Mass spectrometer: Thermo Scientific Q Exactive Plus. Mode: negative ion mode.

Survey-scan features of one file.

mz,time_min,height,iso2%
146.9661,6.85,4.5e5,-
790.3494,6.86,8.8e5,11
194.0460,6.86,5.3e5,-
353.1356,6.86,1.2e5,-
384.1414,6.87,1.8e5,-
172.0981,6.88,8.7e4,-
165.0558,6.89,6.5e5,-
367.1512,6.89,1.8e5,-
259.1453,6.89,1.2e5,-
173.0820,6.92,1.0e6,-
651.3446,6.92,9.7e4,9
363.0759,6.92,9.4e4,-
426.1232,6.96,1.2e5,-
255.1353,6.97,3.2e5,-
486.2571,6.97,9.2e4,-
454.2673,6.99,1.3e5,-
197.8081,6.99,1.1e5,-
195.8110,6.99,9.0e4,-
218.8173,6.99,8.9e4,-
316.1667,6.99,5.0e5,-
591.3235,6.99,4.0e5,6
489.2134,6.99,2.1e5,-
608.3138,6.99,1.8e5,-
487.2411,6.99,1.1e5,-
112.9856,7.00,8.0e5,-
146.9660,7.00,5.3e5,-
792.2682,7.00,4.1e5,15
605.3028,7.00,4.1e5,7
518.2259,7.01,1.6e5,-
488.2157,7.03,1.5e5,-
431.1937,7.03,9.0e4,-
166.0591,7.05,5.7e5,-
162.0562,7.06,1.8e5,-
299.1138,7.07,1.9e5,-
121.0659,7.08,7.1e5,-
331.1190,7.08,1.6e5,-
310.9863,7.08,9.8e4,22
211.0614,7.09,1.1e6,1
146.9660,7.09,5.6e5,-
233.0433,7.09,3.6e5,-
